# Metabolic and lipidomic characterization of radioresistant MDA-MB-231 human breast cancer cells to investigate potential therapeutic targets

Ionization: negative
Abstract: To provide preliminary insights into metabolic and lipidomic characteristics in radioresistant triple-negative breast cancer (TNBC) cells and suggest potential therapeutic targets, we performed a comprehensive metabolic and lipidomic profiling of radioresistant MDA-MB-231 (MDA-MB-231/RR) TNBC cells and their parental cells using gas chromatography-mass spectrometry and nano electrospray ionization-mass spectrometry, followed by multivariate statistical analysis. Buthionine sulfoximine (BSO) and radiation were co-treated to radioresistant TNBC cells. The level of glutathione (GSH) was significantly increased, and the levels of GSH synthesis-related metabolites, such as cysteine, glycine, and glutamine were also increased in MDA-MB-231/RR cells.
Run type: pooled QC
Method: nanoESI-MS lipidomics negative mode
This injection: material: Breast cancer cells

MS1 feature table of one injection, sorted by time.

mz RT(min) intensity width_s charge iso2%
595.4 0.02 4.3e3 1 - -
887.6 0.02 5.0e3 2 - -
750.5 0.03 3.4e3 2 1 -
1037.7 0.03 3.0e3 3 - -
790.4 0.03 4.6e3 9 - -
588.4 0.03 3.9e3 1 - -
539.8 0.03 3.4e3 5 - -
605.8 0.03 2.8e3 6 - -
615.6 0.03 3.7e3 2 - -
1065.8 0.03 3.2e3 9 - -
592.6 0.03 2.9e3 4 - -
807.5 0.03 7.0e3 2 - -
585.7 0.03 6.8e3 2 - -
610.7 0.03 6.3e3 3 - -
833.8 0.03 3.6e3 11 - -
618.2 0.03 3.4e3 5 - -
582.6 0.04 5.5e3 1 - -
835.6 0.04 4.5e3 3 - -
806.5 0.04 3.7e3 6 - -
509.4 0.04 5.5e3 2 - -
784.6 0.04 3.6e3 7 - -
718.7 0.04 3.5e3 1 - -
595.7 0.04 2.8e3 2 - -
718.3 0.04 3.7e3 1 - -
818.1 0.04 3.0e3 2 - -
600.3 0.04 3.1e3 2 - -
833.4 0.04 3.0e3 6 - -
886.3 0.05 3.0e3 1 - -
558.3 0.05 5.0e3 6 - -
863.6 0.05 4.8e3 3 - -
748.8 0.05 3.5e3 1 - -
783.8 0.05 3.5e3 3 - -
631.9 0.05 3.5e3 7 - -
596.4 0.05 6.1e3 3 - -
534.4 0.05 4.3e3 2 - -
576.9 0.05 3.3e3 5 - -
589.3 0.05 3.2e3 2 - -
549.0 0.05 3.2e3 5 - -
807.0 0.05 5.2e3 4 - -
616.5 0.05 3.9e3 2 - -
598.1 0.05 3.1e3 4 - -
861.8 0.05 2.8e3 1 - -
836.9 0.05 2.8e3 2 - -
587.6 0.05 4.8e3 2 - -
568.5 0.05 3.9e3 1 - -
577.5 0.05 3.0e3 3 - -
748.5 0.06 4.8e3 4 - -
540.3 0.06 4.0e3 2 - -
580.7 0.06 3.2e3 3 - -
722.5 0.06 3.0e3 7 - -
820.4 0.06 2.8e3 5 - -
887.6 0.06 6.0e3 4 - -
557.3 0.06 4.8e3 2 - -
510.8 0.06 4.5e3 6 - -
747.2 0.06 3.6e3 1 - -
510.6 0.06 3.4e3 1 - -
590.3 0.06 3.7e3 1 - -
630.9 0.06 3.1e3 6 - -
773.6 0.06 2.9e3 6 - -
785.2 0.06 5.8e3 4 - -
864.6 0.06 3.1e3 4 - -
615.0 0.06 3.0e3 6 - -
581.2 0.06 3.0e3 2 - -
558.0 0.06 4.8e3 4 - -
560.1 0.06 4.3e3 3 - -
836.5 0.06 3.9e3 3 - -
539.0 0.07 7.0e3 6 1 -
590.1 0.07 4.8e3 4 - -
748.6 0.07 4.4e3 3 - -
810.2 0.07 3.4e3 4 - -
510.1 0.07 3.4e3 4 - -
567.4 0.07 4.4e3 2 - -
718.6 0.07 4.2e3 3 - -
608.4 0.07 7.0e3 16 - -
568.1 0.07 5.4e3 3 - -
552.4 0.07 2.8e3 4 - -
834.7 0.07 2.8e3 2 - -
578.1 0.07 5.8e3 8 - -
598.4 0.07 4.0e3 2 - -
806.5 0.07 3.8e3 6 - -
596.7 0.07 3.5e3 3 - -
550.2 0.08 4.5e3 7 - -
835.5 0.08 4.3e3 4 - -
588.3 0.08 3.9e3 2 - -
591.8 0.08 3.8e3 3 - -
618.3 0.08 3.7e3 1 - -
595.7 0.08 3.2e3 2 - -
761.4 0.08 6.0e3 4 - -
582.4 0.08 5.7e3 8 - -
1066.2 0.08 3.6e3 6 - -
533.0 0.08 3.0e3 13 - -
551.1 0.08 3.5e3 7 - -
1040.3 0.08 2.9e3 5 - -
556.8 0.09 5.2e3 4 - -
863.6 0.09 4.7e3 4 1 -
577.6 0.09 4.6e3 3 - -
593.5 0.09 4.0e3 2 - -
631.9 0.09 3.4e3 2 - -
510.0 0.09 3.1e3 9 - -
611.8 0.09 4.6e3 3 - -
831.3 0.09 2.9e3 12 - -
757.6 0.09 2.8e3 2 - -
609.2 0.09 6.0e3 1 - -
837.5 0.09 3.1e3 3 - -
749.7 0.09 3.0e3 2 - -
599.1 0.09 2.9e3 4 - -
885.0 0.09 3.6e3 3 - -
559.0 0.09 7.2e3 5 - -
582.5 0.09 6.8e3 12 - -
610.1 0.10 7.1e3 7 - -
537.8 0.10 4.3e3 4 - -
595.9 0.10 4.0e3 2 - -
634.2 0.10 3.1e3 2 - -
549.6 0.10 3.0e3 6 - -
610.4 0.10 7.1e3 13 - -
511.1 0.10 5.7e3 8 - -
560.3 0.10 5.1e3 6 - -
588.9 0.10 4.0e3 4 - -
642.2 0.10 3.4e3 8 - -
508.9 0.10 5.6e3 3 - -
1041.7 0.10 2.8e3 5 - -
568.2 0.11 5.6e3 3 - -
596.1 0.11 5.6e3 6 - -
611.9 0.11 5.3e3 14 - -
581.8 0.11 4.1e3 5 - -
633.5 0.11 3.6e3 1 - -
791.4 0.11 3.0e3 4 - -
508.3 0.11 3.0e3 10 - -
750.6 0.11 2.9e3 6 1 -
818.1 0.11 2.8e3 1 - -
887.6 0.11 5.7e3 7 - -
748.6 0.11 4.6e3 6 - -
580.3 0.11 4.5e3 8 - -
745.6 0.11 3.4e3 2 - -
774.5 0.11 3.1e3 4 - -
746.6 0.11 2.8e3 2 - -
792.4 0.11 2.8e3 8 - -
718.6 0.11 4.2e3 4 - -
836.4 0.11 3.6e3 7 - -
569.0 0.11 3.4e3 8 - -
626.1 0.11 3.0e3 9 - -
631.8 0.12 3.4e3 5 - -
888.5 0.12 3.2e3 5 - -
810.7 0.12 3.1e3 4 1 -
614.2 0.12 5.1e3 5 - -
550.0 0.12 4.2e3 1 - -
632.7 0.12 3.5e3 8 - -
1067.1 0.12 2.9e3 5 - -
623.4 0.12 2.9e3 17 - -
539.7 0.12 2.8e3 2 - -
1040.5 0.12 2.8e3 1 - -
567.1 0.12 5.4e3 6 - -
583.8 0.12 6.5e3 5 - -
809.8 0.12 4.8e3 5 - -
614.5 0.12 3.4e3 3 - -
719.6 0.12 2.9e3 4 - -
807.6 0.12 6.5e3 7 - -
618.1 0.12 3.2e3 7 - -
1038.6 0.12 3.1e3 8 - -
538.3 0.13 5.9e3 8 - -
808.6 0.13 5.8e3 9 - -
863.6 0.13 4.8e3 4 1 -
539.1 0.13 6.4e3 6 - -
783.9 0.13 3.9e3 1 - -
632.9 0.13 3.6e3 8 - -
578.9 0.13 3.6e3 6 - -
509.6 0.13 2.7e3 1 - -
577.0 0.13 4.5e3 3 - -
1067.4 0.13 4.3e3 7 - -
551.0 0.13 3.9e3 3 - -
552.2 0.13 3.4e3 9 - -
549.1 0.13 3.2e3 7 - -
511.1 0.13 6.2e3 7 - -
616.0 0.13 5.9e3 7 - -
580.2 0.13 5.3e3 4 - -
590.1 0.13 4.6e3 7 - -
615.2 0.13 3.7e3 11 - -
819.4 0.13 3.3e3 5 - -
836.7 0.13 2.9e3 1 - -
599.7 0.13 2.8e3 5 - -
587.3 0.14 6.8e3 1 - -
747.6 0.14 6.7e3 12 - -
582.3 0.14 6.7e3 7 - -
606.7 0.14 6.0e3 6 - -
534.1 0.14 4.7e3 8 - -
809.2 0.14 4.3e3 6 - -
758.8 0.14 3.7e3 3 - -
805.1 0.14 2.9e3 5 - -
758.1 0.14 5.6e3 8 1 -
809.6 0.14 4.6e3 6 - -
549.8 0.14 4.3e3 2 - -
1062.9 0.14 3.2e3 5 - -
1064.6 0.14 2.9e3 5 - -
773.6 0.14 2.7e3 8 - -
596.3 0.14 6.3e3 4 - -
568.1 0.14 6.0e3 3 - -
595.7 0.14 3.9e3 3 - -
632.0 0.14 3.8e3 10 - -
721.6 0.14 3.1e3 7 - -
565.8 0.14 7.2e3 1 - -
